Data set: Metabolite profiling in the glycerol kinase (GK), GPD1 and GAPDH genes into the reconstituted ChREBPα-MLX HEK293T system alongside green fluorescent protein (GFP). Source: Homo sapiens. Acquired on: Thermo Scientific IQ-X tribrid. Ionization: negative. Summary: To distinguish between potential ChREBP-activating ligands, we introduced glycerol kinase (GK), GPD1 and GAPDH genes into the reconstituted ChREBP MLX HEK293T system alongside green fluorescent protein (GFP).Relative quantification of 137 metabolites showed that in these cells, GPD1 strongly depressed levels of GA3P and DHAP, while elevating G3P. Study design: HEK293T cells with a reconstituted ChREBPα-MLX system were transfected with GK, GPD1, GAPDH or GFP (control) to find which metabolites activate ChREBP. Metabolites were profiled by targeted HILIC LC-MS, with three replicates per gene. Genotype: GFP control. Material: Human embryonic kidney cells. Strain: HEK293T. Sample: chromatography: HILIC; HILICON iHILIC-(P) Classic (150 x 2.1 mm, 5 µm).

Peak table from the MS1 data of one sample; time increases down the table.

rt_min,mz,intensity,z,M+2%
2.12,185.082,1.9e5,1,-
2.12,542.346,1.9e5,1,-
2.12,98.061,1.4e5,-,-
2.12,177.023,1.1e5,-,-
2.12,407.220,1.0e5,-,-
2.12,83.050,8.5e4,-,-
2.12,126.056,8.1e4,-,-
2.12,395.257,7.9e4,-,-
2.12,131.035,6.8e4,-,-
2.12,259.076,4.5e4,-,-
2.12,125.024,2.9e4,-,-
2.12,535.315,2.0e4,-,-
2.12,160.044,1.6e4,-,-
2.12,284.125,1.5e4,-,-
2.15,337.140,2.1e5,1,-
2.15,177.077,1.5e5,-,-
2.15,91.022,1.2e5,-,-
2.15,227.104,1.1e5,-,-
2.15,227.140,9.4e4,1,-
2.15,255.124,5.6e4,-,-
2.15,178.018,5.3e4,-,-
2.15,231.135,4.6e4,-,-
2.15,188.002,2.8e4,-,-
2.17,385.209,2.0e5,1,-
2.17,528.294,1.8e5,-,-
2.17,251.114,1.3e5,-,-
2.17,161.082,1.0e5,-,-
2.17,85.029,9.1e4,-,-
2.17,174.077,8.1e4,-,-
2.17,215.104,3.0e4,-,-
2.17,324.193,2.5e4,-,-
2.17,273.171,2.4e4,-,-
2.17,79.957,2.0e4,-,-
2.17,127.004,1.7e4,-,-
2.17,185.057,1.5e4,-,-
2.20,145.087,2.0e5,-,-
2.20,131.071,1.9e5,-,-
2.20,243.160,1.2e5,-,-
2.20,252.055,9.7e4,-,-
2.20,277.018,8.0e4,-,-
2.20,189.113,7.7e4,-,-
2.20,316.151,7.6e4,-,-
2.20,121.076,6.1e4,-,-
2.20,175.097,4.6e4,-,-
2.20,187.109,4.5e4,-,-
2.20,116.018,3.7e4,-,-
2.20,222.044,3.2e4,-,-
2.20,314.172,2.8e4,-,-
2.20,155.035,2.4e4,-,-
2.20,137.036,2.3e4,-,-
2.20,213.124,2.1e4,-,-
2.20,138.056,2.0e4,-,-
2.20,189.040,1.9e4,-,-
2.22,98.025,1.9e5,1,-
2.22,465.199,1.6e5,-,-
2.22,201.088,1.3e5,-,-
2.22,207.087,1.3e5,-,-
2.22,97.029,1.1e5,-,-
2.22,204.066,9.1e4,-,-
2.22,229.144,8.7e4,-,-
2.22,71.050,8.0e4,-,-
2.22,468.198,7.2e4,-,-
2.22,458.342,4.3e4,-,-
2.22,120.012,3.7e4,-,-
2.22,163.061,3.6e4,-,-
2.22,184.005,3.0e4,-,-
2.22,159.030,2.9e4,-,-
2.22,164.072,2.4e4,-,-
2.22,172.098,2.2e4,-,-
2.22,139.051,1.9e4,-,-
2.22,306.076,1.7e4,-,-
2.22,341.183,1.6e4,-,-
2.22,168.066,1.6e4,-,-
2.22,258.145,1.4e4,-,-
2.25,353.049,1.9e5,-,-
2.25,202.108,1.4e5,-,-
2.25,78.959,1.3e5,-,-
2.25,204.913,1.3e5,-,-
2.25,179.056,1.0e5,-,-
2.25,144.975,1.0e5,-,-
2.25,138.941,8.1e4,-,-
2.25,118.051,7.6e4,-,-
2.25,236.093,6.4e4,-,-
2.25,169.098,6.2e4,-,-
2.25,146.046,4.6e4,-,-
2.25,103.999,4.6e4,-,-
2.25,182.931,4.5e4,-,-
2.25,86.025,3.2e4,-,-
2.25,172.958,2.8e4,-,-
2.25,140.046,2.1e4,-,-
2.25,134.865,2.1e4,-,-
2.25,119.035,2.0e4,-,-
2.25,202.072,1.9e4,-,-
2.25,90.010,1.7e4,-,-
2.25,127.051,1.7e4,-,-
2.25,88.004,1.7e4,-,-
2.25,181.072,1.6e4,-,-
2.25,113.036,1.4e4,-,-
2.27,270.812,5.1e4,-,-
2.27,434.214,2.9e4,-,-
